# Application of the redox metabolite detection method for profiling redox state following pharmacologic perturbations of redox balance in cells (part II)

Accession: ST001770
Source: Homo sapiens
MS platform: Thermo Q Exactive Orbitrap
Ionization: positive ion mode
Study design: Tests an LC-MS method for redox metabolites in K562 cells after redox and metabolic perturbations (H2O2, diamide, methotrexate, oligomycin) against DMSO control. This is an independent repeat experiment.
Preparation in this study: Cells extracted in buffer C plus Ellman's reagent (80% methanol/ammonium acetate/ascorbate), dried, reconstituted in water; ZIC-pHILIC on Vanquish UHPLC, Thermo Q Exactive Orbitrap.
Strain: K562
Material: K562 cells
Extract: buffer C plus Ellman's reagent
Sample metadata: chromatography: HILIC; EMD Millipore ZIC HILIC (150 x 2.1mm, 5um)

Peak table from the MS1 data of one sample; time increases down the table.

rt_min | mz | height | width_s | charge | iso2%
9.01 | 214.090 | 5.2e5 | 15 | - | -
9.01 | 371.041 | 4.6e5 | 13 | - | -
9.01 | 163.060 | 4.5e5 | 17 | - | -
9.01 | 214.032 | 4.2e5 | 11 | - | -
9.01 | 237.107 | 4.1e5 | 11 | - | -
9.01 | 127.039 | 3.9e5 | 15 | - | -
9.01 | 277.198 | 3.8e5 | 26 | - | -
9.01 | 248.035 | 3.3e5 | 11 | - | -
9.01 | 386.145 | 3.2e5 | 11 | - | -
9.01 | 427.159 | 3.2e5 | 11 | - | -
9.01 | 377.202 | 3.1e5 | 9 | - | -
9.01 | 199.100 | 3.0e5 | 17 | - | -
9.01 | 536.164 | 2.2e5 | 11 | - | -
9.01 | 119.085 | 2.0e5 | 9 | - | -
9.04 | 502.136 | 7.9e5 | 11 | - | -
9.04 | 625.737 | 4.7e5 | 15 | - | -
9.04 | 760.582 | 4.7e5 | 51 | - | -
9.04 | 171.054 | 2.8e5 | 11 | - | -
9.04 | 89.107 | 2.3e5 | 11 | - | -
9.04 | 190.034 | 1.7e5 | 9 | - | -
9.04 | 154.044 | 1.6e5 | 11 | - | -
9.08 | 152.031 | 3.3e5 | 13 | - | -
9.08 | 338.341 | 3.0e5 | 17 | - | -
9.08 | 177.127 | 2.9e5 | 17 | - | -
9.08 | 687.145 | 2.8e5 | 15 | - | -
9.08 | 399.143 | 2.2e5 | 11 | - | -
9.08 | 308.217 | 7.8e4 | 6 | - | -
9.11 | 73.790 | 9.3e5 | 15 | - | -
9.11 | 235.633 | 6.6e5 | 13 | - | -
9.11 | 665.163 | 3.7e5 | 13 | - | -
9.11 | 194.084 | 3.1e5 | 17 | - | -
9.11 | 470.260 | 2.3e5 | 11 | - | -
9.11 | 433.330 | 1.8e5 | 9 | - | -
9.11 | 73.900 | 1.8e5 | 9 | - | -
9.15 | 950.706 | 8.3e5 | 15 | - | -
9.15 | 151.047 | 7.2e5 | 13 | - | -
9.15 | 73.789 | 5.6e5 | 15 | - | -
9.15 | 130.042 | 5.6e5 | 17 | - | -
9.15 | 114.091 | 5.3e5 | 51 | - | -
9.15 | 428.035 | 3.1e5 | 13 | - | -
9.15 | 130.253 | 2.3e5 | 9 | - | -
9.15 | 73.901 | 2.2e5 | 11 | - | -
9.15 | 144.982 | 2.0e5 | 13 | - | -
9.19 | 135.101 | 5.4e5 | 26 | - | -
9.19 | 333.563 | 4.3e5 | 13 | - | -
9.19 | 92.016 | 4.0e5 | 13 | - | -
9.19 | 789.127 | 3.5e5 | 9 | - | -
9.19 | 102.128 | 3.0e5 | 45 | - | -
9.19 | 177.123 | 3.0e5 | 9 | - | -
9.19 | 132.102 | 2.1e5 | 17 | - | -
9.22 | 130.058 | 7.2e5 | 15 | - | -
9.22 | 85.028 | 6.2e5 | 39 | - | -
9.22 | 190.118 | 5.8e5 | 17 | - | -
9.22 | 147.096 | 4.0e5 | 9 | - | -
9.22 | 147.321 | 2.0e5 | 13 | - | -
9.22 | 85.052 | 2.0e5 | 19 | - | -
9.26 | 130.089 | 7.8e5 | 15 | - | -
9.26 | 147.088 | 6.9e5 | 13 | - | -
9.26 | 130.059 | 5.3e5 | 19 | - | -
9.26 | 112.039 | 4.5e5 | 15 | - | -
9.26 | 708.128 | 4.3e5 | 19 | - | -
9.26 | 833.142 | 3.7e5 | 13 | - | -
9.26 | 950.596 | 3.5e5 | 11 | - | -
9.26 | 146.834 | 2.8e5 | 15 | - | -
9.29 | 108.011 | 7.2e5 | 15 | - | -
9.29 | 376.050 | 6.8e5 | 13 | - | -
9.29 | 127.021 | 6.5e5 | 11 | - | -
9.29 | 883.146 | 5.5e5 | 9 | - | -
9.29 | 129.848 | 2.2e5 | 15 | - | -
9.29 | 210.060 | 2.0e5 | 19 | - | -
9.29 | 951.264 | 1.9e5 | 9 | - | -
9.29 | 130.062 | 1.8e5 | 13 | - | -
9.29 | 226.180 | 1.7e5 | 19 | - | -
9.33 | 758.131 | 9.8e5 | 9 | - | -
9.33 | 361.182 | 8.4e5 | 15 | - | -
9.33 | 501.065 | 8.4e5 | 13 | - | -
9.33 | 126.017 | 5.9e5 | 9 | - | -
9.33 | 143.048 | 5.6e5 | 13 | - | -
9.33 | 458.100 | 4.8e5 | 24 | - | -
9.33 | 383.089 | 3.7e5 | 9 | - | -
9.33 | 751.092 | 3.1e5 | 6 | - | -
9.33 | 635.114 | 3.0e5 | 9 | - | -
9.33 | 127.019 | 2.8e5 | 15 | - | -
9.33 | 126.059 | 2.0e5 | 9 | - | -
9.33 | 130.022 | 1.9e5 | 15 | - | -
9.36 | 134.058 | 9.4e5 | 13 | - | -
9.36 | 265.114 | 5.9e5 | 9 | - | -
9.36 | 626.079 | 4.9e5 | 11 | - | -
9.36 | 111.007 | 4.4e5 | 17 | - | -
9.36 | 323.144 | 4.0e5 | 11 | - | -
9.36 | 344.065 | 3.3e5 | 15 | - | -
9.36 | 175.119 | 2.7e5 | 21 | - | -
9.36 | 279.101 | 2.5e5 | 17 | - | -
9.36 | 493.110 | 2.5e5 | 13 | - | -
9.36 | 195.069 | 2.1e5 | 13 | - | -
9.40 | 159.029 | 7.3e5 | 17 | - | -
9.40 | 70.029 | 2.8e5 | 11 | - | -
9.40 | 133.019 | 2.5e5 | 11 | - | -
9.40 | 483.108 | 2.4e5 | 11 | - | -
9.40 | 301.114 | 2.1e5 | 11 | - | -
9.40 | 231.097 | 2.1e5 | 17 | - | -
9.40 | 420.318 | 1.9e5 | 17 | - | -
9.40 | 97.028 | 1.7e5 | 15 | - | -
9.40 | 111.074 | 1.5e5 | 13 | - | -
9.44 | 398.032 | 9.5e5 | 19 | - | -
9.44 | 133.067 | 6.4e5 | 9 | - | -
9.44 | 113.023 | 6.4e5 | 19 | - | -
9.44 | 273.018 | 6.2e5 | 13 | - | -
9.44 | 190.071 | 4.5e5 | 11 | - | -
9.44 | 72.044 | 4.5e5 | 13 | - | -
9.44 | 551.072 | 4.1e5 | 13 | - | -
9.44 | 266.086 | 3.3e5 | 11 | - | -
9.44 | 378.083 | 2.6e5 | 13 | - | -
9.44 | 400.028 | 1.9e5 | 9 | - | -
9.44 | 163.133 | 1.8e5 | 11 | - | -
9.44 | 361.171 | 1.6e5 | 9 | - | -
9.44 | 462.145 | 1.1e5 | 11 | - | -
9.47 | 375.052 | 7.4e5 | 9 | - | -
9.47 | 361.056 | 6.6e5 | 13 | - | -
9.47 | 375.040 | 4.6e5 | 17 | - | -
9.47 | 284.028 | 4.2e5 | 11 | - | -
9.47 | 200.075 | 4.0e5 | 9 | - | -
9.47 | 372.044 | 2.9e5 | 9 | - | -
9.47 | 516.032 | 2.7e5 | 17 | - | -
9.47 | 132.102 | 2.5e5 | 13 | - | -
9.47 | 449.050 | 2.2e5 | 13 | - | -
9.47 | 172.116 | 2.1e5 | 17 | - | -
9.47 | 100.076 | 1.8e5 | 9 | - | -
9.47 | 500.055 | 1.8e5 | 11 | - | -
9.47 | 222.097 | 1.8e5 | 11 | - | -
9.47 | 158.081 | 1.8e5 | 11 | - | -
9.47 | 101.017 | 1.7e5 | 9 | - | -
9.47 | 373.037 | 1.6e5 | 9 | - | -
9.47 | 158.154 | 1.6e5 | 9 | - | -
9.47 | 420.014 | 1.5e5 | 9 | - | -
9.47 | 250.999 | 1.4e5 | 11 | - | -
9.47 | 83.270 | 1.2e5 | 9 | - | -
9.51 | 162.076 | 9.6e5 | 13 | - | -
9.51 | 204.043 | 9.1e5 | 21 | - | -
9.51 | 567.049 | 8.8e5 | 15 | - | -
9.51 | 263.073 | 7.0e5 | 9 | - | -
9.51 | 391.017 | 4.7e5 | 21 | - | -
9.51 | 383.038 | 4.7e5 | 11 | - | -
9.51 | 371.041 | 4.3e5 | 11 | - | -
9.51 | 219.097 | 3.7e5 | 9 | - | -
9.51 | 333.176 | 3.7e5 | 11 | - | -
9.51 | 267.097 | 3.4e5 | 11 | - | -
9.51 | 868.366 | 3.2e5 | 24 | - | -
9.51 | 144.065 | 2.9e5 | 11 | - | -
9.51 | 112.112 | 2.8e5 | 17 | - | -
9.51 | 348.069 | 2.5e5 | 11 | - | -
9.51 | 101.060 | 2.5e5 | 9 | - | -
9.51 | 234.076 | 2.3e5 | 11 | - | -
9.51 | 274.103 | 2.3e5 | 11 | - | -
9.51 | 75.100 | 2.2e5 | 24 | - | -
9.51 | 360.060 | 1.9e5 | 9 | - | -
9.51 | 228.232 | 1.9e5 | 9 | - | -
9.51 | 480.082 | 1.8e5 | 9 | - | -
9.51 | 270.054 | 1.5e5 | 11 | - | -
9.54 | 239.138 | 6.7e5 | 28 | - | -
9.54 | 190.107 | 4.2e5 | 41 | - | -
9.54 | 88.076 | 3.1e5 | 17 | - | -
9.54 | 502.065 | 3.0e5 | 15 | - | -
9.54 | 154.044 | 1.7e5 | 13 | - | -
9.54 | 99.785 | 1.6e5 | 9 | - | -
9.54 | 183.078 | 1.1e5 | 9 | - | -
9.58 | 228.195 | 1.5e5 | 9 | - | -
9.61 | 198.053 | 4.5e5 | 13 | - | -
9.65 | 107.053 | 4.6e5 | 11 | - | -
9.69 | 572.186 | 9.4e5 | 11 | - | -
9.69 | 184.416 | 4.7e5 | 9 | - | -
9.72 | 733.268 | 1.0e6 | 9 | - | -
9.72 | 148.065 | 7.1e5 | 9 | - | -
9.72 | 183.801 | 6.0e5 | 11 | - | -
9.72 | 71.073 | 4.5e5 | 13 | - | -
9.72 | 91.784 | 4.0e5 | 11 | - | -
9.76 | 184.044 | 1.0e6 | 15 | - | -
9.79 | 183.803 | 5.5e5 | 6 | - | -
9.83 | 112.112 | 3.5e5 | 11 | - | -
9.83 | 113.071 | 2.4e5 | 11 | - | -
9.90 | 184.008 | 7.4e5 | 6 | - | -
9.90 | 110.071 | 7.1e5 | 9 | - | -
9.90 | 76.459 | 3.2e5 | 11 | - | -
9.90 | 272.999 | 2.4e5 | 13 | - | -
9.90 | 264.047 | 2.2e5 | 30 | - | -
9.90 | 170.092 | 2.1e5 | 45 | - | -
9.90 | 123.040 | 1.7e5 | 48 | - | -
9.94 | 376.026 | 6.4e5 | 15 | - | -
9.94 | 165.088 | 4.1e5 | 15 | - | -
9.94 | 88.076 | 2.1e5 | 206 | - | -
9.94 | 126.266 | 1.8e5 | 11 | - | -
9.97 | 505.107 | 9.6e5 | 13 | - | -
9.97 | 279.101 | 2.0e5 | 17 | - | -
9.97 | 505.129 | 1.9e5 | 11 | - | -
10.01 | 114.091 | 8.1e5 | 21 | - | -
10.01 | 475.094 | 2.6e5 | 17 | - | -
10.01 | 228.195 | 2.2e5 | 182 | - | -
10.01 | 250.999 | 1.9e5 | 517 | - | -
10.01 | 284.196 | 1.9e5 | 9 | - | -
10.01 | 313.142 | 1.4e5 | 13 | - | -
10.01 | 664.115 | 1.4e5 | 17 | - | -
10.01 | 219.174 | 1.4e5 | 9 | - | -
10.04 | 245.060 | 8.8e5 | 9 | - | -
10.04 | 448.047 | 7.1e5 | 15 | 1 | -
10.04 | 378.070 | 7.1e5 | 11 | - | -
10.04 | 511.096 | 2.9e5 | 9 | - | -
10.04 | 360.060 | 2.7e5 | 11 | - | -
10.04 | 536.165 | 2.4e5 | 117 | - | -
10.04 | 277.150 | 2.3e5 | 13 | - | -
10.04 | 339.344 | 1.7e5 | 9 | - | -
10.04 | 79.566 | 1.1e5 | 9 | - | -
10.08 | 310.112 | 4.8e5 | 15 | - | -
10.08 | 212.052 | 4.2e5 | 11 | - | -
10.08 | 927.139 | 4.1e5 | 9 | - | -
10.08 | 700.149 | 4.0e5 | 9 | - | -
10.08 | 184.004 | 3.8e5 | 17 | - | -
10.08 | 377.097 | 3.4e5 | 11 | - | -
10.08 | 544.121 | 3.0e5 | 13 | - | -
10.08 | 264.039 | 2.7e5 | 13 | - | -
10.08 | 431.072 | 2.7e5 | 11 | - | -
10.08 | 256.094 | 2.4e5 | 19 | - | -
10.08 | 275.052 | 2.1e5 | 11 | - | -
10.08 | 177.127 | 2.1e5 | 241 | - | -
10.08 | 417.090 | 1.9e5 | 11 | - | -
10.08 | 321.053 | 1.6e5 | 13 | - | -
10.08 | 308.063 | 1.5e5 | 9 | - | -
10.11 | 234.024 | 7.4e5 | 24 | - | -
10.11 | 656.096 | 5.0e5 | 13 | - | -
10.11 | 639.071 | 4.3e5 | 13 | - | -
10.11 | 195.016 | 4.2e5 | 13 | - | -
10.11 | 136.048 | 1.4e5 | 17 | - | -
10.15 | 216.014 | 1.0e6 | 17 | - | -
10.15 | 845.147 | 7.8e5 | 9 | - | -
10.15 | 343.112 | 5.4e5 | 11 | - | -
10.15 | 606.144 | 5.2e5 | 11 | - | -
10.15 | 325.101 | 4.7e5 | 9 | - | -
10.15 | 90.055 | 4.6e5 | 13 | - | -
10.15 | 194.032 | 4.6e5 | 13 | - | -
10.15 | 405.067 | 3.5e5 | 11 | - | -
10.15 | 300.083 | 2.2e5 | 13 | - | -
10.15 | 367.077 | 2.2e5 | 13 | - | -
10.15 | 123.979 | 1.9e5 | 9 | - | -
10.15 | 122.995 | 1.7e5 | 11 | - | -
10.15 | 483.045 | 1.5e5 | 9 | - | -
10.15 | 455.074 | 1.3e5 | 11 | - | -
10.15 | 138.102 | 1.2e5 | 143 | - | -
10.15 | 122.096 | 1.2e5 | 172 | - | -
10.15 | 202.107 | 9.9e4 | 9 | - | -
10.15 | 158.096 | 9.1e4 | 241 | - | -
10.19 | 245.112 | 9.4e5 | 15 | 1 | -
10.19 | 616.044 | 7.7e5 | 13 | - | -
10.19 | 415.121 | 7.0e5 | 9 | - | -
10.19 | 422.035 | 6.9e5 | 15 | - | -
10.19 | 290.020 | 5.8e5 | 13 | - | -
10.19 | 168.065 | 5.1e5 | 15 | - | -
10.19 | 205.082 | 5.1e5 | 11 | - | -
10.19 | 625.114 | 3.6e5 | 13 | 1 | -
10.19 | 826.188 | 3.1e5 | 11 | - | -
10.19 | 195.122 | 2.5e5 | 421 | - | -
10.19 | 572.066 | 2.1e5 | 13 | - | -
10.19 | 535.095 | 2.0e5 | 15 | - | -
10.19 | 757.087 | 1.9e5 | 13 | - | -
10.19 | 325.042 | 1.8e5 | 13 | - | -
10.19 | 171.138 | 1.7e5 | 410 | - | -
10.19 | 786.598 | 1.7e5 | 30 | - | -
10.19 | 97.991 | 1.5e5 | 30 | - | -
10.19 | 827.078 | 1.4e5 | 9 | - | -
10.19 | 139.123 | 1.4e5 | 13 | - | -
10.19 | 183.078 | 1.3e5 | 239 | - | -
10.19 | 183.734 | 1.2e5 | 9 | - | -
10.22 | 144.065 | 7.6e5 | 17 | - | -
10.22 | 112.050 | 6.5e5 | 19 | - | -
10.22 | 274.091 | 6.4e5 | 13 | - | -
10.22 | 166.071 | 5.6e5 | 26 | - | -
10.22 | 760.583 | 4.4e5 | 37 | 1 | -
10.22 | 292.102 | 4.4e5 | 15 | - | -
10.22 | 841.104 | 3.7e5 | 17 | - | -
10.22 | 257.041 | 2.9e5 | 17 | - | -
10.22 | 126.055 | 2.7e5 | 17 | - | -
10.22 | 263.054 | 2.6e5 | 13 | - | -
10.22 | 468.077 | 1.8e5 | 9 | - | -
10.22 | 175.082 | 1.8e5 | 11 | - | -
10.22 | 123.044 | 1.4e5 | 13 | - | -
10.22 | 90.091 | 1.1e5 | 32 | - | -
10.22 | 184.098 | 9.8e4 | 9 | - | -
10.22 | 931.137 | 9.4e4 | 9 | - | -
10.22 | 653.145 | 9.2e4 | 13 | - | -
10.26 | 239.031 | 7.7e5 | 13 | - | -
10.26 | 420.331 | 3.6e5 | 396 | - | -
10.26 | 104.110 | 2.9e5 | 15 | - | -
10.26 | 262.038 | 1.8e5 | 17 | - | -
10.26 | 171.005 | 1.7e5 | 11 | - | -
10.26 | 75.100 | 1.6e5 | 165 | - | -
10.26 | 433.330 | 1.6e5 | 493 | - | -
10.26 | 141.018 | 1.1e5 | 13 | - | -
10.26 | 176.066 | 9.2e4 | 11 | - | -
10.26 | 755.139 | 9.0e4 | 9 | - | -
10.26 | 646.037 | 8.5e4 | 11 | - | -
10.26 | 787.601 | 7.4e4 | 11 | - | -
10.26 | 198.127 | 7.3e4 | 54 | - | -
10.29 | 360.149 | 3.4e5 | 22 | - | -
10.29 | 144.982 | 3.0e5 | 167 | - | -
10.29 | 260.052 | 3.0e5 | 11 | - | -
10.29 | 637.135 | 2.3e5 | 13 | - | -
10.29 | 115.095 | 2.3e5 | 19 | - | -
10.29 | 791.152 | 1.9e5 | 17 | - | -
10.29 | 105.104 | 1.8e5 | 13 | - | -
10.29 | 342.139 | 1.7e5 | 13 | - | -
10.29 | 863.084 | 1.7e5 | 9 | - | -
10.29 | 239.148 | 1.6e5 | 222 | - | -
10.29 | 297.034 | 1.3e5 | 13 | - | -
10.29 | 139.050 | 8.4e4 | 13 | - | -
10.29 | 346.040 | 7.4e4 | 9 | - | -
10.29 | 163.075 | 7.2e4 | 35 | - | -
10.29 | 358.233 | 6.7e4 | 22 | - | -
10.33 | 652.052 | 3.9e5 | 15 | - | -
10.33 | 262.103 | 3.5e5 | 39 | 1 | -
10.33 | 868.137 | 3.3e5 | 13 | - | -
10.33 | 191.066 | 2.2e5 | 17 | - | -
10.33 | 158.154 | 1.7e5 | 530 | - | -
10.33 | 277.150 | 1.2e5 | 13 | - | -
10.33 | 340.027 | 1.0e5 | 13 | - | -
10.33 | 688.133 | 7.5e4 | 15 | - | -
10.37 | 255.064 | 1.0e6 | 13 | 1 | -
10.37 | 72.081 | 1.3e5 | 26 | - | -
10.37 | 450.018 | 1.2e5 | 30 | - | -
10.37 | 330.008 | 1.0e5 | 163 | - | -
10.37 | 349.135 | 1.0e5 | 11 | - | -
10.37 | 237.996 | 9.6e4 | 22 | - | -
10.37 | 126.022 | 9.1e4 | 20 | - | -
10.37 | 157.074 | 9.0e4 | 17 | - | -
10.37 | 464.373 | 8.2e4 | 20 | - | -
10.37 | 664.114 | 7.6e4 | 13 | - | -
10.37 | 466.100 | 7.4e4 | 9 | - | -
10.37 | 318.129 | 6.4e4 | 11 | - | -
10.37 | 439.072 | 4.8e4 | 9 | - | -
10.40 | 231.097 | 8.0e5 | 13 | 1 | -
10.40 | 158.165 | 4.1e5 | 24 | - | -
10.40 | 165.088 | 3.1e5 | 22 | - | -
10.40 | 365.105 | 2.6e5 | 15 | - | -
10.40 | 294.053 | 1.5e5 | 152 | - | -
10.40 | 277.046 | 1.3e5 | 11 | - | -
10.40 | 241.154 | 1.2e5 | 233 | - | -
10.40 | 610.182 | 9.6e4 | 167 | - | -
10.40 | 869.138 | 8.5e4 | 9 | - | -
10.40 | 297.083 | 8.1e4 | 11 | - | -
10.40 | 292.113 | 8.0e4 | 9 | - | -
10.40 | 222.029 | 6.8e4 | 11 | - | -
10.44 | 144.048 | 1.0e6 | 24 | - | -
10.44 | 234.076 | 3.6e5 | 17 | - | -
10.44 | 235.092 | 3.4e5 | 13 | - | -
10.44 | 112.112 | 3.0e5 | 13 | - | -
10.44 | 263.012 | 2.9e5 | 11 | - | -
10.44 | 266.109 | 1.3e5 | 11 | - | -
10.44 | 236.998 | 1.3e5 | 13 | - | -
10.44 | 231.026 | 1.2e5 | 15 | - | -
10.44 | 950.931 | 1.0e5 | 9 | - | -
10.44 | 431.383 | 8.6e4 | 28 | - | -
10.44 | 125.090 | 8.5e4 | 211 | - | -
10.44 | 332.330 | 7.6e4 | 39 | - | -
10.44 | 228.037 | 7.5e4 | 11 | - | -
10.44 | 347.166 | 7.2e4 | 9 | - | -
10.44 | 147.162 | 6.9e4 | 11 | - | -
10.44 | 451.006 | 6.8e4 | 9 | - | -
10.44 | 89.107 | 6.4e4 | 13 | - | -
10.44 | 261.119 | 6.2e4 | 11 | - | -
10.44 | 303.177 | 5.8e4 | 9 | - | -
10.44 | 464.043 | 5.6e4 | 11 | - | -
10.44 | 213.040 | 5.4e4 | 9 | - | -
10.44 | 169.133 | 5.4e4 | 24 | - | -
10.47 | 129.138 | 9.6e5 | 13 | 1 | -
10.47 | 255.008 | 2.2e5 | 13 | - | -
10.47 | 208.044 | 2.0e5 | 13 | - | -
10.47 | 232.140 | 1.6e5 | 11 | - | -
10.47 | 293.083 | 1.4e5 | 9 | - | -
10.47 | 187.071 | 1.3e5 | 13 | - | -
10.47 | 318.201 | 1.2e5 | 9 | - | -
10.47 | 174.998 | 1.2e5 | 13 | - | -
10.47 | 730.237 | 1.1e5 | 9 | - | -
10.47 | 513.975 | 9.7e4 | 13 | - | -
10.47 | 156.987 | 9.1e4 | 11 | - | -
10.47 | 349.054 | 9.0e4 | 9 | - | -
10.47 | 283.122 | 8.3e4 | 28 | - | -
10.47 | 141.041 | 7.3e4 | 13 | - | -
10.47 | 151.112 | 7.0e4 | 24 | - | -
10.47 | 215.223 | 6.5e4 | 9 | - | -
10.47 | 233.042 | 5.7e4 | 11 | - | -
10.47 | 365.206 | 5.1e4 | 15 | - | -
10.51 | 142.026 | 2.2e5 | 15 | - | -
10.51 | 146.980 | 1.6e5 | 161 | - | -
10.51 | 233.026 | 1.5e5 | 17 | - | -
10.51 | 241.048 | 1.5e5 | 11 | - | -
10.51 | 186.062 | 1.1e5 | 15 | - | -
10.51 | 164.008 | 9.4e4 | 11 | - | -
10.51 | 161.128 | 8.4e4 | 9 | - | -
10.51 | 274.990 | 7.9e4 | 13 | - | -
10.51 | 436.073 | 6.3e4 | 9 | - | -
10.51 | 238.180 | 5.4e4 | 13 | - | -
10.51 | 131.162 | 5.0e4 | 11 | - | -
10.51 | 532.439 | 4.8e4 | 11 | - | -
